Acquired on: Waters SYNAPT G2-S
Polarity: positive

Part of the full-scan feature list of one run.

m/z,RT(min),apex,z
914.7362,12.70,5.9e2,-
962.7525,12.70,5.3e2,-
918.8066,12.70,5.1e2,-
141.9818,12.70,3.5e2,-
228.2668,12.73,6.9e2,-
986.7186,12.73,6.9e2,-
966.7890,12.73,6.6e2,-
925.7130,12.73,6.0e2,-
885.7144,12.73,5.3e2,-
216.1232,12.73,5.1e2,-
623.4959,12.73,3.8e2,-
956.7246,12.77,6.4e2,-
935.7836,12.77,6.3e2,-
920.8332,12.77,5.9e2,-
870.7172,12.77,5.5e2,-
949.7373,12.77,5.0e2,-
986.7056,12.83,1.1e3,-
885.7060,12.83,9.3e2,-
981.7751,12.83,7.4e2,-
894.7732,12.83,6.8e2,-
167.1278,12.83,6.5e2,-
913.7548,12.83,6.1e2,-
980.7656,12.83,5.6e2,-
941.7793,12.83,5.4e2,-
974.8007,12.83,4.9e2,-
936.7356,12.83,4.9e2,-
734.4758,12.83,4.5e2,-
220.1548,12.83,4.2e2,-
243.1339,12.83,4.2e2,-
873.8514,12.86,6.1e2,-
941.6887,12.86,5.9e2,-
591.5270,12.86,5.2e2,-
945.7687,12.86,5.0e2,-
892.6851,12.86,4.9e2,-
181.1077,12.86,3.4e2,-
587.4643,12.90,6.9e2,-
910.7192,12.90,6.8e2,-
929.8186,12.90,6.5e2,-
920.6682,12.90,6.2e2,-
940.7898,12.90,5.3e2,-
839.6143,12.90,4.6e2,-
219.1347,12.90,4.1e2,-
277.2136,12.90,3.8e2,-
245.1486,12.90,3.6e2,-
563.4641,12.94,1.1e3,-
912.7088,12.94,8.9e2,-
963.5961,12.94,8.3e2,-
813.6859,12.94,6.4e2,-
843.7371,12.94,5.5e2,-
957.7338,12.94,4.6e2,-
823.3067,12.94,4.5e2,-
320.2648,12.94,4.2e2,-
550.6257,12.94,4.0e2,-
770.6312,12.94,3.7e2,-
225.1111,12.94,3.2e2,-
600.5359,12.97,8.4e2,-
870.7410,12.97,5.5e2,-
1017.6932,12.97,5.5e2,-
229.1182,12.97,4.5e2,-
605.5261,12.97,3.8e2,-
653.5441,13.01,7.9e2,-
610.1805,13.01,7.0e2,-
949.7783,13.01,5.8e2,-
615.5300,13.01,4.8e2,-
95.0850,13.05,4.5e2,-
173.0804,13.05,3.8e2,-
911.7932,13.08,9.1e2,-
531.4005,13.08,6.1e2,-
218.1384,13.08,5.4e2,-
505.3847,13.08,5.1e2,-
204.1230,13.12,1.0e3,-
562.4876,13.12,9.2e2,-
575.0984,13.12,6.6e2,-
903.6748,13.12,4.9e2,-
111.0785,13.12,3.7e2,-
918.6995,13.15,9.0e2,-
899.7269,13.15,7.6e2,-
757.6283,13.15,7.4e2,-
618.5025,13.15,6.7e2,-
874.8419,13.15,3.7e2,-
965.7798,13.19,1.1e3,-
178.1073,13.19,9.2e2,-
941.7478,13.19,6.9e2,-
231.1337,13.19,6.4e2,-
744.6183,13.19,4.9e2,-
882.8196,13.19,4.8e2,-
139.0974,13.19,3.9e2,-
95.0600,13.19,3.9e2,-
138.1017,13.25,9.1e2,-
188.0918,13.25,7.5e2,-
886.7156,13.25,6.7e2,-
191.1276,13.25,5.7e2,-
937.7955,13.25,5.5e2,-
189.1120,13.25,4.8e2,-
845.7226,13.25,4.6e2,-
270.1020,13.25,4.6e2,-
194.1386,13.29,8.0e2,-
844.7417,13.29,5.4e2,-
839.2818,13.32,8.8e2,-
995.7409,13.32,7.0e2,-
